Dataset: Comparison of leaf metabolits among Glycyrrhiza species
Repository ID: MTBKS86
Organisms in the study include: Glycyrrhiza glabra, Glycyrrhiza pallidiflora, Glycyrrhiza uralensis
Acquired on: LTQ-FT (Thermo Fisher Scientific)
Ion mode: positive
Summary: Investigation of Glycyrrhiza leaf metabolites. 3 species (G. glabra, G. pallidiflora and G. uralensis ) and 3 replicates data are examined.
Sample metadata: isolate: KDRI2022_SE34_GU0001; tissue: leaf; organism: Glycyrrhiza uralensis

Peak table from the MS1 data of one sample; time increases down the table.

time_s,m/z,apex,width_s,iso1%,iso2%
1665,595.166,1.8e4,9,-,-
1666,698.194,1.8e4,8,-,-
1667,757.220,2.9e4,10,33,-
1669,271.188,2.4e4,11,-,-
1670,252.087,2.5e4,7,-,-
1670,376.035,2.0e4,33,-,-
1672,667.152,7.9e4,10,35,-
1675,611.162,7.1e4,9,41,-
1675,380.033,7.1e4,29,-,-
1675,385.161,6.8e4,11,14,-
1675,390.116,4.8e4,13,-,-
1675,309.998,3.7e4,47,-,-
1675,633.144,3.3e4,11,-,-
1675,235.183,2.3e4,10,-,-
1675,252.087,2.3e4,11,-,-
1676,681.136,5.4e4,10,33,-
1676,704.153,2.2e4,11,-,-
1676,499.216,1.6e4,13,33,-
1678,847.204,6.1e4,10,40,10
1678,885.199,3.2e4,10,-,-
1678,869.184,2.9e4,10,34,-
1678,864.279,2.8e4,10,-,-
1678,869.218,2.3e4,9,-,-
1680,847.236,3.7e4,10,42,-
1680,443.103,2.6e4,10,-,-
1680,271.188,2.4e4,22,-,-
1680,658.235,2.4e4,18,40,-
1682,579.151,7.6e4,15,27,-
1682,378.025,2.9e4,35,-,-
1684,649.139,8.7e4,12,39,-
1684,627.130,5.3e4,12,26,-
1684,615.130,2.2e4,8,65,-
1684,649.109,2.1e4,12,28,-
1684,282.579,1.8e4,13,-,-
1684,282.572,1.5e4,8,-,-
1685,739.210,2.0e4,11,-,-
1685,343.082,1.8e4,12,-,-
1685,311.995,1.5e4,11,-,-
1688,644.313,5.9e4,10,21,-
1688,445.135,3.1e4,10,-,-
1688,415.146,2.4e4,12,22,-
1688,410.191,2.4e4,10,-,-
1688,467.117,2.3e4,12,-,-
1688,462.161,2.2e4,12,-,-
1688,610.275,1.6e4,22,-,-
1690,649.269,6.2e4,10,45,-
1690,609.272,2.2e4,38,-,-
1690,393.165,2.1e4,12,-,-
1692,236.185,2.2e4,6,-,-
1692,595.166,1.5e4,9,-,-
1694,449.108,7.1e4,10,21,-
1694,703.150,5.6e4,10,29,-
1694,682.171,5.5e4,9,-,-
1694,409.150,3.7e4,4,-,-
1694,681.136,3.2e4,11,-,-
1695,698.194,9.1e4,10,36,-
1695,265.078,2.1e4,7,-,-
1697,431.132,7.4e4,11,26,-
1697,409.150,3.7e4,7,30,-
1697,621.182,3.2e4,10,32,-
1697,426.163,2.1e4,10,17,-
1697,839.276,1.7e4,7,50,-
1698,667.152,4.3e4,10,32,-
1698,357.116,2.5e4,6,-,-
1698,265.079,2.3e4,11,-,-
1701,352.161,3.8e4,13,-,-
1702,376.034,1.6e4,9,-,-
1704,377.042,3.1e4,10,-,-
1704,739.210,1.9e4,10,46,-
1705,643.152,4.7e4,10,36,-
1705,611.198,1.5e4,10,-,-
1707,459.114,2.3e4,4,-,-
1707,665.134,1.9e4,10,-,-
1708,441.103,6.7e4,6,-,-
1708,377.042,3.7e4,48,-,-
1710,380.033,7.3e4,33,-,-
1710,417.103,1.6e4,10,-,-
1711,295.093,2.1e4,14,-,-
1711,591.206,1.9e4,9,-,-
1711,624.260,1.9e4,10,45,-
1712,607.203,3.0e4,13,33,-
1712,357.116,1.8e4,10,-,-
1714,459.114,8.1e4,13,26,-
1714,481.096,7.9e4,13,24,-
1714,476.140,3.4e4,11,26,-
1714,538.088,2.3e4,13,-,-
1714,463.085,1.8e4,11,-,-
1715,791.239,5.4e4,11,34,-
1715,441.090,1.7e4,15,-,-
1717,786.283,7.1e4,11,39,-
1717,465.103,2.7e4,6,-,-
1717,786.242,1.6e4,10,32,-
1718,589.193,5.0e4,12,30,-
1718,609.272,1.7e4,25,-,-
1720,492.228,2.1e4,13,23,-
1720,497.183,2.0e4,11,26,51
1720,356.568,1.7e4,6,46,-
1721,465.103,4.5e4,10,24,-
1721,475.218,1.9e4,15,-,-
1721,1209.352,1.8e4,6,-,-
